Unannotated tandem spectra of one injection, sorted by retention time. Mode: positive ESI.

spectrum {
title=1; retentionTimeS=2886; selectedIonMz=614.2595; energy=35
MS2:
562.954:1.00
517.721:0.85
612.655:0.50
560.329:0.43
519.213:0.39
483.074:0.38
518.465:0.34
520.340:0.32
517.974:0.31
460.710:0.29
583.666:0.25
521.087:0.25
560.763:0.24
518.218:0.20
}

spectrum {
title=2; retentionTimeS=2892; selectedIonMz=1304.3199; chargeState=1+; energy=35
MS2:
517.719:1.00
562.954:0.94
962.256:0.92
964.834:0.82
614.744:0.65
748.646:0.65
675.761:0.60
614.235:0.58
1105.661:0.55
1120.631:0.55
614.305:0.54
560.326:0.51
520.715:0.44
747.088:0.43
}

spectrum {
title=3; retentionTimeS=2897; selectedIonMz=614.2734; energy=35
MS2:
449.202:1.00
517.722:0.46
448.197:0.37
560.325:0.27
460.736:0.23
450.202:0.18
520.339:0.17
481.781:0.15
483.073:0.15
519.593:0.13
560.759:0.12
450.509:0.11
519.717:0.10
520.207:0.10
}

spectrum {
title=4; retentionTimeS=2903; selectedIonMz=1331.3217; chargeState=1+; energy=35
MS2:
614.308:1.00
1120.628:0.82
959.693:0.79
843.104:0.77
967.418:0.59
675.753:0.51
614.741:0.48
560.321:0.47
677.024:0.46
748.650:0.44
921.461:0.42
747.106:0.40
518.839:0.39
516.975:0.38
}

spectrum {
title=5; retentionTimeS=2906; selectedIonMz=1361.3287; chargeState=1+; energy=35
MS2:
614.285:1.00
964.835:0.61
843.098:0.59
962.239:0.45
1127.629:0.42
560.326:0.40
967.415:0.39
677.020:0.37
614.732:0.36
1105.702:0.35
846.074:0.35
520.715:0.34
1122.371:0.32
518.840:0.27
}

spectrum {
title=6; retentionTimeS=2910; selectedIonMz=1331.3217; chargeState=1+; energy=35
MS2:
614.286:1.00
750.210:0.52
962.251:0.49
959.685:0.45
964.834:0.42
747.094:0.42
1127.619:0.42
1122.382:0.39
1124.113:0.37
843.083:0.35
614.741:0.33
519.217:0.31
520.716:0.27
460.719:0.26
}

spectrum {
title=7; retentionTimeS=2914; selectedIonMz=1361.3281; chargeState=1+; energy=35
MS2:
614.296:1.00
962.252:0.58
1127.647:0.53
964.834:0.50
561.198:0.48
563.834:0.46
1122.371:0.43
921.434:0.36
1120.636:0.36
675.756:0.30
677.031:0.30
748.646:0.28
483.070:0.27
518.839:0.26
}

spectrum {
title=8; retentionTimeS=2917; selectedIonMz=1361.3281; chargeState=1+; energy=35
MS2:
964.833:1.00
959.695:0.92
1120.612:0.92
560.323:0.74
1127.641:0.67
1122.368:0.65
425.278:0.60
921.419:0.53
563.839:0.53
747.096:0.53
675.757:0.53
483.073:0.52
967.427:0.49
614.283:0.49
}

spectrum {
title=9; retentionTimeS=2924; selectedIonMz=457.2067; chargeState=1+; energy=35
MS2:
327.729:1.00
134.011:0.72
221.837:0.56
327.662:0.56
382.169:0.56
376.811:0.56
184.166:0.56
305.174:0.54
384.047:0.54
138.141:0.53
220.846:0.51
319.007:0.49
382.259:0.47
301.134:0.42
}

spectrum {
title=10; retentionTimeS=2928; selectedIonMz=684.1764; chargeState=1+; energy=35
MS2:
614.271:1.00
677.019:0.36
612.645:0.36
560.321:0.35
563.837:0.34
674.487:0.33
516.963:0.29
483.076:0.27
562.075:0.25
560.762:0.25
425.269:0.23
614.743:0.22
482.101:0.22
552.137:0.20
}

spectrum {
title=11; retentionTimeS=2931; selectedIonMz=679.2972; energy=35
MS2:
562.956:1.00
614.276:0.64
677.025:0.55
562.067:0.39
520.468:0.34
563.838:0.34
518.336:0.31
520.715:0.30
481.780:0.29
615.795:0.29
516.967:0.24
518.584:0.22
616.852:0.21
520.339:0.19
}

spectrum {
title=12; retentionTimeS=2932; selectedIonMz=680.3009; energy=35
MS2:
561.195:1.00
614.738:0.70
520.712:0.68
614.271:0.67
677.021:0.63
520.466:0.58
563.836:0.58
520.339:0.56
479.849:0.56
481.133:0.47
615.790:0.46
552.442:0.46
518.840:0.40
518.711:0.36
}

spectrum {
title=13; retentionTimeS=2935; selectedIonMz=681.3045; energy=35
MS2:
301.070:1.00
549.124:0.54
648.274:0.21
302.074:0.15
286.047:0.11
550.127:0.09
463.123:0.09
523.227:0.06
595.166:0.05
465.221:0.05
649.277:0.05
505.134:0.04
491.200:0.04
258.052:0.03
}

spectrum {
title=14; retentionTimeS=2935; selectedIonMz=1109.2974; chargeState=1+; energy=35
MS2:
843.107:1.00
614.746:0.76
614.273:0.70
962.247:0.49
519.215:0.40
846.076:0.40
847.081:0.39
483.733:0.38
964.842:0.37
520.714:0.36
483.071:0.33
518.837:0.31
517.967:0.30
518.096:0.30
}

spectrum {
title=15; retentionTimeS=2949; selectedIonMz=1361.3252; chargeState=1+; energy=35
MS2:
843.107:1.00
964.833:1.00
959.675:0.76
1120.625:0.64
675.754:0.60
563.840:0.54
560.323:0.50
1127.640:0.48
1105.679:0.46
921.407:0.38
518.844:0.36
1125.877:0.36
847.078:0.31
846.065:0.28
}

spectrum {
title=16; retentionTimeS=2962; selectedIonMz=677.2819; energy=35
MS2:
614.282:1.00
561.195:0.45
673.220:0.36
615.796:0.34
520.713:0.34
483.076:0.32
563.833:0.31
518.469:0.27
520.464:0.26
614.742:0.21
518.966:0.20
674.488:0.19
509.503:0.17
536.938:0.17
}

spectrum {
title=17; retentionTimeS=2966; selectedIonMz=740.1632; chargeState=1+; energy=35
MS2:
522.120:1.00
675.751:0.92
519.214:0.89
481.134:0.88
272.063:0.82
520.712:0.77
521.118:0.75
677.024:0.74
483.076:0.67
614.260:0.67
518.840:0.65
271.061:0.64
520.341:0.64
519.967:0.62
}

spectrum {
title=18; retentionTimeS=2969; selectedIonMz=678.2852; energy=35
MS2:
562.956:1.00
517.722:0.89
614.274:0.82
560.328:0.52
502.584:0.44
520.716:0.43
481.138:0.40
552.821:0.38
327.720:0.36
520.466:0.34
675.765:0.34
615.793:0.34
517.335:0.24
519.590:0.24
}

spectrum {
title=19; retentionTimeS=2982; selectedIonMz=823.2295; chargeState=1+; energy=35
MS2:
519.114:1.00
271.060:0.35
575.177:0.08
614.268:0.05
433.114:0.05
562.957:0.03
561.198:0.03
750.211:0.02
}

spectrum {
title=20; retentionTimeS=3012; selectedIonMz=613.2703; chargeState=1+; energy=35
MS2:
562.955:1.00
517.723:0.68
561.201:0.68
563.835:0.39
519.585:0.34
520.339:0.32
518.827:0.28
565.652:0.27
516.977:0.26
572.024:0.25
184.188:0.24
481.045:0.23
604.981:0.22
559.876:0.21
}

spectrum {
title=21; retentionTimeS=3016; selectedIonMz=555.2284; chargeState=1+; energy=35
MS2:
253.133:1.00
520.713:0.94
481.140:0.91
481.780:0.77
520.338:0.50
482.103:0.49
538.571:0.46
547.580:0.45
520.421:0.42
331.784:0.39
477.975:0.38
520.207:0.33
547.514:0.31
161.909:0.29
}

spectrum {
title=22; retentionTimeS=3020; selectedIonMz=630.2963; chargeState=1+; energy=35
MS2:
483.135:1.00
614.297:0.64
614.738:0.46
562.957:0.40
560.327:0.38
419.229:0.34
482.105:0.28
561.191:0.27
560.763:0.27
465.125:0.25
585.286:0.23
616.844:0.20
519.710:0.20
611.257:0.20
}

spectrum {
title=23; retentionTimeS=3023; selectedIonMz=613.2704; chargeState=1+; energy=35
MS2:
517.721:1.00
560.325:0.65
595.219:0.43
561.196:0.38
519.212:0.38
518.458:0.33
481.133:0.32
516.980:0.30
239.864:0.27
593.293:0.24
326.853:0.24
214.003:0.20
518.737:0.19
516.725:0.19
}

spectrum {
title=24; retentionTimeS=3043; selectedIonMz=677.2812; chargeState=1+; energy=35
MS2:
517.719:1.00
561.200:0.80
614.335:0.64
614.268:0.63
675.755:0.62
552.899:0.53
481.138:0.46
614.748:0.46
673.230:0.45
562.076:0.40
519.216:0.37
560.333:0.37
460.709:0.32
267.060:0.27
}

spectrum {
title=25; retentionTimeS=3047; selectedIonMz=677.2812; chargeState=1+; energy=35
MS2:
614.300:1.00
561.200:0.63
560.325:0.48
673.228:0.44
481.137:0.35
562.073:0.34
520.722:0.31
460.727:0.29
481.778:0.28
615.800:0.26
450.788:0.23
485.848:0.23
520.459:0.21
583.038:0.19
}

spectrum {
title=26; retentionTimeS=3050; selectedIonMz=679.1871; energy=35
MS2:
660.278:1.00
614.288:0.31
517.719:0.24
614.741:0.15
562.951:0.15
271.061:0.12
481.136:0.09
516.977:0.08
560.763:0.08
628.249:0.08
520.340:0.07
591.719:0.07
422.795:0.06
460.716:0.05
}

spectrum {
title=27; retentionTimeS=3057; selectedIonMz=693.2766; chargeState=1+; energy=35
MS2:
614.297:1.00
519.114:0.75
517.720:0.61
561.203:0.54
271.060:0.45
614.746:0.44
560.324:0.41
677.026:0.31
520.720:0.31
520.465:0.30
562.957:0.29
460.721:0.24
561.130:0.22
520.343:0.20
}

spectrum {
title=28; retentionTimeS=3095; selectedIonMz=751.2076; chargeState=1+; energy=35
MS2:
519.112:1.00
271.059:0.39
433.112:0.07
562.953:0.06
503.155:0.06
517.717:0.04
520.111:0.04
747.087:0.03
475.121:0.03
614.741:0.03
519.215:0.03
612.649:0.02
615.789:0.02
520.714:0.02
}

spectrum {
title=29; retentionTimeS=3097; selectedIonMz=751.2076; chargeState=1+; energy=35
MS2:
519.112:1.00
271.059:0.98
520.116:0.27
272.063:0.14
433.112:0.11
521.118:0.06
751.208:0.05
475.123:0.04
434.116:0.02
665.207:0.02
503.154:0.02
}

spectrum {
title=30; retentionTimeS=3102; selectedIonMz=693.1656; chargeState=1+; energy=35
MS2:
271.060:1.00
519.113:0.37
272.063:0.19
607.167:0.14
520.117:0.10
608.169:0.04
433.113:0.04
475.124:0.04
445.113:0.02
501.104:0.02
}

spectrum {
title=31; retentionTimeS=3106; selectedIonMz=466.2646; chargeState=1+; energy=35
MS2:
421.147:1.00
450.504:0.17
331.129:0.15
293.976:0.11
456.199:0.11
396.094:0.09
173.143:0.08
217.807:0.08
459.428:0.08
450.419:0.07
307.816:0.07
450.376:0.07
293.884:0.07
456.273:0.07
}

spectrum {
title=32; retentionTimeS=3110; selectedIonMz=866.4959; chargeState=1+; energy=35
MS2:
562.956:1.00
612.649:0.68
748.647:0.54
673.223:0.51
520.467:0.49
519.215:0.48
614.739:0.47
750.207:0.47
517.969:0.42
562.081:0.42
846.082:0.40
675.746:0.39
483.071:0.34
517.348:0.29
}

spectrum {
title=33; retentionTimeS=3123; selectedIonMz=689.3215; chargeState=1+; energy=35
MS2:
517.721:1.00
562.956:0.84
563.837:0.42
520.345:0.36
517.969:0.36
614.745:0.36
519.217:0.35
615.800:0.34
671.975:0.33
610.572:0.29
327.727:0.28
560.765:0.28
483.080:0.26
516.846:0.25
}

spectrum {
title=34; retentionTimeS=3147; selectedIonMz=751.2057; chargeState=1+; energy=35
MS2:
519.114:1.00
271.060:0.39
463.124:0.07
433.113:0.06
301.071:0.06
503.157:0.05
519.214:0.03
675.750:0.02
562.073:0.02
665.209:0.02
}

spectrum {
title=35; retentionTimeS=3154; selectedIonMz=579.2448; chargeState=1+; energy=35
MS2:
357.145:1.00
441.203:0.49
561.240:0.37
459.215:0.27
517.720:0.23
477.179:0.14
561.187:0.13
562.956:0.12
560.324:0.12
520.719:0.10
520.467:0.09
481.138:0.09
483.077:0.08
480.494:0.08
}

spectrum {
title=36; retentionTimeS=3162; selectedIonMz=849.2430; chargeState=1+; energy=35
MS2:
519.114:1.00
271.060:0.30
562.956:0.13
831.240:0.10
583.183:0.07
614.748:0.06
675.758:0.06
846.087:0.05
517.721:0.05
614.259:0.05
518.095:0.04
433.116:0.04
565.168:0.04
520.719:0.04
}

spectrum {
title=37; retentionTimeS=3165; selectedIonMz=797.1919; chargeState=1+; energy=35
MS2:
519.114:1.00
271.060:0.39
549.138:0.11
517.719:0.09
614.748:0.07
651.154:0.06
614.304:0.05
517.343:0.05
677.022:0.05
519.221:0.05
750.207:0.05
518.344:0.05
563.838:0.05
481.136:0.04
}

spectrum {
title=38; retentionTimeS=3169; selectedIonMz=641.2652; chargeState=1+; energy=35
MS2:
614.288:1.00
517.720:0.83
614.740:0.57
560.325:0.52
519.218:0.40
563.835:0.33
483.078:0.26
327.724:0.25
480.494:0.24
510.872:0.16
614.455:0.15
481.890:0.15
237.222:0.13
232.115:0.11
}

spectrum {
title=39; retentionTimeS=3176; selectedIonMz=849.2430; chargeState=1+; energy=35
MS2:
519.114:1.00
271.060:0.50
843.100:0.24
614.282:0.22
562.955:0.22
517.720:0.20
560.323:0.19
614.741:0.17
673.229:0.17
563.837:0.15
750.213:0.15
479.848:0.12
831.235:0.12
518.463:0.12
}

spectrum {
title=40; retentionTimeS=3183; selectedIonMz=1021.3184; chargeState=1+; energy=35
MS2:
614.286:1.00
975.287:0.89
612.648:0.54
614.746:0.52
562.958:0.51
674.478:0.43
750.215:0.37
964.843:0.37
675.753:0.35
563.844:0.32
967.447:0.31
519.115:0.30
560.326:0.29
677.032:0.29
}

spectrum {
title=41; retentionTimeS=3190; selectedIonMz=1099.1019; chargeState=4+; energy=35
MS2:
517.720:1.00
964.832:0.81
967.432:0.73
675.756:0.58
677.025:0.55
562.956:0.53
560.323:0.52
614.313:0.51
674.482:0.50
519.215:0.44
518.467:0.41
1690.122:0.41
518.838:0.39
1842.789:0.39
}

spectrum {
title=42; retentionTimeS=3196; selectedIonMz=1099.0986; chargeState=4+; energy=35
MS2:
562.955:1.00
614.313:0.85
561.195:0.79
673.222:0.61
560.321:0.54
563.836:0.44
677.022:0.42
675.761:0.37
481.132:0.34
1407.440:0.32
1365.092:0.32
482.102:0.30
483.072:0.29
1382.124:0.29
}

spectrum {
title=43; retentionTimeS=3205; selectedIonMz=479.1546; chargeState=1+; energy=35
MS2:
347.116:1.00
331.173:0.88
231.102:0.25
449.150:0.13
425.289:0.11
317.134:0.10
425.266:0.06
122.027:0.06
222.879:0.05
277.166:0.05
128.121:0.05
425.070:0.05
231.214:0.05
344.979:0.05
}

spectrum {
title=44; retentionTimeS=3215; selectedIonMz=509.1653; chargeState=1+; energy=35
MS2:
289.053:1.00
482.103:0.63
164.839:0.62
200.053:0.59
155.048:0.53
183.222:0.43
431.225:0.42
306.952:0.41
249.895:0.41
252.745:0.38
288.752:0.35
184.801:0.35
159.925:0.34
184.781:0.32
}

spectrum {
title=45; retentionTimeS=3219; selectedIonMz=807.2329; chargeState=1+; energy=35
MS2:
271.059:1.00
519.111:0.53
562.953:0.37
560.326:0.32
675.747:0.31
563.834:0.27
612.651:0.26
519.214:0.24
520.343:0.18
615.796:0.17
520.461:0.17
748.643:0.16
518.091:0.16
483.072:0.13
}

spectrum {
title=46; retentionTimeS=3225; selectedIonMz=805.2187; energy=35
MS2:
614.300:1.00
750.206:0.65
612.651:0.50
563.834:0.49
520.469:0.39
517.715:0.37
561.199:0.36
450.509:0.31
519.967:0.31
518.466:0.28
520.715:0.27
674.473:0.25
560.764:0.24
677.025:0.23
}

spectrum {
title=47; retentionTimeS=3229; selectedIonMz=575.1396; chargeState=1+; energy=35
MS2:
517.723:1.00
520.716:0.52
531.140:0.43
517.964:0.43
560.326:0.39
483.075:0.38
519.712:0.34
518.086:0.33
520.336:0.30
450.219:0.26
518.720:0.25
568.351:0.25
518.342:0.24
560.419:0.23
}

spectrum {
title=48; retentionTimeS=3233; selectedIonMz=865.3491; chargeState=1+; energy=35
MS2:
614.303:1.00
750.207:0.71
562.956:0.68
673.225:0.60
843.103:0.42
846.085:0.42
517.722:0.40
520.715:0.35
518.841:0.34
519.216:0.33
271.059:0.32
675.762:0.32
482.102:0.31
425.289:0.29
}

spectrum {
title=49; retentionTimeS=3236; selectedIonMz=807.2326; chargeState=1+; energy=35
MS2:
521.118:1.00
271.060:0.90
614.291:0.80
520.117:0.64
517.721:0.63
612.652:0.58
560.324:0.56
272.064:0.53
675.758:0.47
520.714:0.43
677.022:0.42
519.112:0.41
748.649:0.35
518.836:0.34
}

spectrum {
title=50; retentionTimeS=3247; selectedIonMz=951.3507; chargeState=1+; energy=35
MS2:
614.286:1.00
843.100:0.88
562.955:0.85
561.200:0.67
750.205:0.60
612.646:0.59
748.644:0.58
675.755:0.52
519.214:0.50
518.842:0.49
563.836:0.46
933.339:0.46
552.876:0.41
519.111:0.39
}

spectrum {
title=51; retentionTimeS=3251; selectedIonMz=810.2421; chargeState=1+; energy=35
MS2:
521.121:1.00
520.118:0.54
562.957:0.52
614.297:0.40
271.060:0.40
522.122:0.36
560.327:0.35
272.064:0.32
519.116:0.31
519.216:0.29
675.755:0.24
748.644:0.23
520.712:0.20
520.336:0.18
}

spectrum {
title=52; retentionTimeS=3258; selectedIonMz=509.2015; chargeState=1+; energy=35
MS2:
481.778:1.00
345.005:0.69
481.255:0.69
481.147:0.52
448.849:0.49
270.077:0.45
403.375:0.40
487.250:0.38
424.489:0.38
424.708:0.34
168.938:0.34
490.501:0.34
449.010:0.33
481.669:0.32
}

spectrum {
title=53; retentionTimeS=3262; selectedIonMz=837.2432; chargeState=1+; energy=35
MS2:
549.125:1.00
301.071:0.84
286.047:0.09
463.124:0.08
614.291:0.06
589.192:0.06
258.053:0.05
505.136:0.04
561.200:0.03
751.243:0.03
531.114:0.03
560.325:0.03
750.212:0.03
677.026:0.02
}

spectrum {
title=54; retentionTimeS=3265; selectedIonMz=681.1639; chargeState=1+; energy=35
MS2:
301.071:1.00
549.126:0.89
614.293:0.19
517.721:0.12
463.125:0.11
562.955:0.11
595.170:0.11
286.047:0.09
675.757:0.07
563.838:0.07
612.650:0.06
483.074:0.05
677.025:0.05
425.283:0.04
}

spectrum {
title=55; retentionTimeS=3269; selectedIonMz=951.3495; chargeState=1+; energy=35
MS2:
933.344:1.00
519.114:0.95
614.303:0.50
561.198:0.29
750.211:0.26
519.217:0.20
562.954:0.19
560.325:0.16
677.025:0.15
425.293:0.14
612.649:0.13
615.802:0.13
483.073:0.12
675.757:0.12
}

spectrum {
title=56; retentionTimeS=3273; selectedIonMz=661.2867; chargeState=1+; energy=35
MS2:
614.747:1.00
561.195:0.98
612.658:0.81
520.721:0.65
538.219:0.64
563.837:0.61
519.214:0.59
614.274:0.58
520.343:0.53
518.469:0.47
516.229:0.43
480.703:0.39
587.697:0.38
496.844:0.37
}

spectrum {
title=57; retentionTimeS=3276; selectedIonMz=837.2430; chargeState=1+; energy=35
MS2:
549.125:1.00
301.071:0.56
550.128:0.21
463.124:0.10
589.194:0.06
286.047:0.06
505.135:0.05
258.052:0.02
302.074:0.02
}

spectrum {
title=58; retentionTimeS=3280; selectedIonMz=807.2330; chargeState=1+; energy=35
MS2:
519.114:1.00
271.060:0.74
614.291:0.17
517.719:0.10
561.200:0.10
559.179:0.09
612.650:0.07
673.222:0.07
748.649:0.06
518.840:0.05
560.322:0.05
482.105:0.05
562.073:0.04
560.762:0.04
}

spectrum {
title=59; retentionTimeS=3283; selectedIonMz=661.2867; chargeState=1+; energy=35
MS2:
562.954:1.00
614.750:0.76
614.295:0.72
519.211:0.65
520.471:0.50
563.836:0.48
483.075:0.48
519.711:0.47
560.762:0.47
520.715:0.42
561.192:0.39
518.586:0.33
519.963:0.31
383.953:0.30
}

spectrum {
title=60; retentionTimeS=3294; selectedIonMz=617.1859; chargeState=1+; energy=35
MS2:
469.237:1.00
614.325:0.77
561.198:0.48
517.721:0.44
612.651:0.38
562.955:0.37
470.238:0.29
482.105:0.24
519.212:0.21
518.843:0.21
481.782:0.19
560.315:0.19
489.185:0.17
520.468:0.17
}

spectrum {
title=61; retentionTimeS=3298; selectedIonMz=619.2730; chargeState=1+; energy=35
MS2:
614.310:1.00
308.091:0.79
273.161:0.54
517.719:0.53
601.268:0.52
614.748:0.51
317.149:0.40
315.133:0.39
612.645:0.36
482.104:0.33
481.130:0.30
481.784:0.25
516.227:0.25
518.839:0.22
}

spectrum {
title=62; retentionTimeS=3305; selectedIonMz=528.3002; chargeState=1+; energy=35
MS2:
379.233:1.00
517.721:0.59
217.180:0.50
347.256:0.42
480.490:0.29
519.215:0.28
481.781:0.22
516.975:0.21
518.099:0.21
491.992:0.17
519.725:0.17
219.124:0.15
520.466:0.14
518.840:0.12
}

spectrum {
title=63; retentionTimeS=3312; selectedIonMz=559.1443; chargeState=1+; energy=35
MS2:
517.717:1.00
518.960:0.38
521.218:0.30
517.343:0.29
518.089:0.26
510.500:0.25
421.714:0.23
517.971:0.21
521.109:0.21
520.843:0.19
520.955:0.19
516.228:0.18
520.220:0.18
520.341:0.18
}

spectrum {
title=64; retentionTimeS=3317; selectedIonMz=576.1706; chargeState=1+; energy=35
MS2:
561.198:1.00
519.216:0.66
560.324:0.61
480.493:0.54
520.339:0.46
481.137:0.41
521.097:0.37
518.961:0.31
519.963:0.27
538.488:0.23
434.768:0.22
520.726:0.21
516.728:0.20
518.466:0.19
}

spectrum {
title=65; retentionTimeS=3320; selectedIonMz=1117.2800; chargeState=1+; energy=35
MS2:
962.252:1.00
562.957:0.94
517.722:0.94
964.834:0.91
843.102:0.90
614.292:0.90
561.198:0.86
614.744:0.79
612.649:0.73
519.213:0.69
750.206:0.69
967.417:0.65
675.749:0.63
748.649:0.56
}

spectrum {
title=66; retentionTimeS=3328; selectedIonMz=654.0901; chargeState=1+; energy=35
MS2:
521.120:1.00
271.061:0.48
272.064:0.36
614.278:0.35
520.116:0.25
273.066:0.22
614.749:0.18
560.327:0.13
567.159:0.12
519.112:0.12
562.073:0.10
519.213:0.09
562.954:0.09
481.784:0.09
}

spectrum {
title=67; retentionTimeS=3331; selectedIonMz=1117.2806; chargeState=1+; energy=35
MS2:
614.275:1.00
517.719:0.92
962.247:0.82
964.836:0.77
843.100:0.74
967.436:0.52
552.831:0.43
481.140:0.39
560.327:0.38
846.081:0.38
482.105:0.36
450.503:0.36
518.100:0.33
483.071:0.31
}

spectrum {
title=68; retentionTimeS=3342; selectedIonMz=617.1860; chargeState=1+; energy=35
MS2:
614.264:1.00
561.197:0.50
517.720:0.48
562.955:0.44
519.215:0.33
460.702:0.25
482.104:0.22
562.082:0.21
520.337:0.21
518.092:0.21
599.253:0.21
613.694:0.20
483.074:0.18
518.830:0.16
}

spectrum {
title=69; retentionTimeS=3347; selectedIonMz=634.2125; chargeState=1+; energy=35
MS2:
331.129:1.00
562.954:0.40
560.324:0.40
589.294:0.34
315.135:0.34
482.104:0.31
519.213:0.26
615.229:0.26
520.344:0.23
313.118:0.22
615.284:0.22
520.718:0.22
614.266:0.20
614.739:0.19
}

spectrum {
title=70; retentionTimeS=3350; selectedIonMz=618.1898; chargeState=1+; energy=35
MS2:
471.254:1.00
614.257:0.83
517.721:0.74
614.746:0.52
561.199:0.40
599.254:0.33
560.325:0.29
519.218:0.27
518.844:0.26
481.138:0.24
450.511:0.21
518.587:0.21
519.964:0.20
520.341:0.19
}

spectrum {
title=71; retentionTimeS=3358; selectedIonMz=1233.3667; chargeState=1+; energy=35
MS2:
562.957:1.00
964.836:0.99
560.327:0.80
561.198:0.53
615.790:0.48
921.432:0.47
677.019:0.45
560.760:0.43
519.217:0.43
519.591:0.42
967.413:0.41
483.074:0.41
1127.599:0.37
724.994:0.34
}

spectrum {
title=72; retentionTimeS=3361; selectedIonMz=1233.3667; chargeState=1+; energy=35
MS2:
517.720:1.00
750.207:0.94
562.953:0.94
964.833:0.92
614.746:0.90
614.274:0.88
675.753:0.78
561.199:0.77
1127.660:0.49
483.079:0.48
673.223:0.47
1125.862:0.43
560.758:0.43
921.392:0.43
}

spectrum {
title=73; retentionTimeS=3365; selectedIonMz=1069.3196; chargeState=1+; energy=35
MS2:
614.290:1.00
614.744:0.92
561.198:0.65
612.650:0.63
560.325:0.59
966.134:0.43
750.199:0.43
520.716:0.42
847.064:0.40
748.643:0.40
483.072:0.37
921.423:0.36
518.844:0.35
677.021:0.34
}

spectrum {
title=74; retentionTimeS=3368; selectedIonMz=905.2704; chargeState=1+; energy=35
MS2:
562.953:1.00
560.320:0.59
614.741:0.56
614.298:0.53
677.031:0.53
519.215:0.44
460.726:0.42
750.208:0.40
518.343:0.40
847.057:0.38
518.088:0.27
481.779:0.26
518.840:0.26
247.259:0.25
}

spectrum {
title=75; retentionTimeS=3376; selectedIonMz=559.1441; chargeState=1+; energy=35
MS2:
517.721:1.00
480.496:0.52
517.965:0.50
502.575:0.49
520.209:0.46
481.140:0.39
482.111:0.38
517.352:0.38
520.722:0.38
519.215:0.34
460.713:0.33
425.260:0.33
483.075:0.31
425.289:0.28
}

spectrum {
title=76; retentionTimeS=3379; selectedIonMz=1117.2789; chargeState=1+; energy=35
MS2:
964.834:1.00
552.837:0.75
959.682:0.72
967.428:0.60
1105.753:0.52
502.578:0.48
758.289:0.33
958.916:0.31
425.271:0.29
1105.115:0.25
921.421:0.24
960.129:0.22
399.907:0.21
943.030:0.21
}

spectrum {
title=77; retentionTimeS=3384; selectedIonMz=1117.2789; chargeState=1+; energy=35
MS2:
614.282:1.00
562.956:0.71
517.719:0.68
959.688:0.50
563.838:0.38
677.027:0.34
748.645:0.32
460.716:0.28
517.964:0.27
519.214:0.25
558.567:0.23
517.841:0.22
518.836:0.22
500.567:0.20
}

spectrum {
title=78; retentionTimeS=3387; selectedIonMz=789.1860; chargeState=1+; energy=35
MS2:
395.096:1.00
541.131:0.46
614.294:0.43
517.716:0.42
614.741:0.41
612.651:0.35
675.754:0.35
750.204:0.33
519.212:0.23
563.835:0.22
561.195:0.21
483.071:0.21
561.634:0.19
518.838:0.17
}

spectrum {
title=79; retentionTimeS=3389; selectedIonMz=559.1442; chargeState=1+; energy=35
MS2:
517.719:1.00
552.836:0.68
520.339:0.49
502.582:0.46
483.075:0.44
481.782:0.40
519.716:0.40
519.217:0.37
517.969:0.36
541.138:0.34
482.103:0.33
455.132:0.33
450.508:0.29
517.349:0.29
}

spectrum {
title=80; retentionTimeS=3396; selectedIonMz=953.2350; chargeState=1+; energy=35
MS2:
614.290:1.00
561.200:0.60
517.721:0.53
460.722:0.39
673.220:0.35
560.326:0.29
921.429:0.27
562.074:0.27
610.561:0.26
519.218:0.26
520.974:0.22
481.778:0.19
520.348:0.18
520.855:0.17
}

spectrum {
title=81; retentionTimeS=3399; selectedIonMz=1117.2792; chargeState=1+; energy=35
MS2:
614.296:1.00
517.719:0.68
562.956:0.61
750.211:0.60
561.196:0.55
967.431:0.46
959.686:0.43
614.744:0.42
480.493:0.39
482.106:0.32
519.712:0.29
845.089:0.26
519.215:0.25
677.030:0.25
}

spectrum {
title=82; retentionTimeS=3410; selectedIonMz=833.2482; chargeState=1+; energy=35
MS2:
519.111:1.00
750.210:0.40
271.060:0.33
517.720:0.28
560.321:0.28
460.729:0.27
562.955:0.24
675.748:0.23
520.718:0.21
519.216:0.21
615.791:0.17
560.749:0.17
481.778:0.17
563.843:0.16
}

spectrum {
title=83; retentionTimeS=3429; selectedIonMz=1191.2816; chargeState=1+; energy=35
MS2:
614.290:1.00
517.719:0.98
962.253:0.83
1120.608:0.68
561.200:0.68
750.206:0.63
560.320:0.57
677.033:0.56
959.687:0.50
481.779:0.38
615.803:0.35
675.766:0.33
520.338:0.31
519.215:0.29
}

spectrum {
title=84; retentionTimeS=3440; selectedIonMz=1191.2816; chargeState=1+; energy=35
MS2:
964.840:1.00
962.256:0.94
562.953:0.88
959.686:0.71
517.719:0.64
747.086:0.61
1027.245:0.54
750.201:0.52
614.742:0.51
1122.350:0.49
1105.726:0.49
483.073:0.48
481.138:0.47
560.328:0.46
}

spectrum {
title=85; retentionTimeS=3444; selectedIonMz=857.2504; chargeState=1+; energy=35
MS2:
271.060:1.00
519.114:0.94
839.244:0.55
591.187:0.26
517.721:0.14
573.177:0.11
614.744:0.10
750.211:0.10
612.650:0.10
609.199:0.09
560.324:0.08
563.838:0.08
675.756:0.08
569.191:0.07
}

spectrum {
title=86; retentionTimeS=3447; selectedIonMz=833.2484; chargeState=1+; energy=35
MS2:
519.114:1.00
271.060:0.29
585.197:0.13
614.293:0.06
562.958:0.04
519.214:0.02
433.115:0.02
563.835:0.02
520.340:0.02
}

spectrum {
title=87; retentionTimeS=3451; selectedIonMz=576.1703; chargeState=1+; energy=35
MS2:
395.098:1.00
517.722:0.37
562.952:0.26
519.216:0.25
561.203:0.21
560.327:0.21
520.467:0.20
520.722:0.18
482.104:0.13
560.763:0.13
460.740:0.12
502.598:0.12
516.229:0.11
395.453:0.10
}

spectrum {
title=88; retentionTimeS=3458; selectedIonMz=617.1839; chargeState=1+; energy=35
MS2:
562.956:1.00
517.720:0.93
563.836:0.79
561.204:0.79
560.763:0.55
520.342:0.50
560.329:0.49
614.739:0.45
516.731:0.40
519.218:0.40
518.841:0.39
497.658:0.35
516.979:0.33
516.844:0.28
}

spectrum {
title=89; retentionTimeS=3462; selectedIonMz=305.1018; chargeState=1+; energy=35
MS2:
203.034:1.00
}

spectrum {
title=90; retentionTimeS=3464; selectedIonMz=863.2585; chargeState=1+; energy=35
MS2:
549.125:1.00
301.071:0.39
614.285:0.09
843.102:0.07
463.124:0.07
562.957:0.07
615.207:0.06
286.048:0.05
560.323:0.04
675.756:0.03
519.215:0.03
614.740:0.03
846.077:0.03
505.135:0.03
}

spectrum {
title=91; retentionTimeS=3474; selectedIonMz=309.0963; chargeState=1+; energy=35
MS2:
206.041:1.00
147.044:0.68
204.037:0.57
205.037:0.36
203.034:0.16
142.063:0.16
90.116:0.15
76.099:0.15
99.055:0.14
84.894:0.14
268.725:0.14
269.028:0.14
206.026:0.13
232.107:0.13
}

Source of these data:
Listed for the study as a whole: Petroselinum crispum, blank sample
MS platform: LTQ-FT (Thermo Fisher Scientific)
This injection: organism: Petroselinum crispum; treatment: cultivation shelf grown; tissue: shoot; cultivar: Paramount
Title: LC-MS analysis of parsley
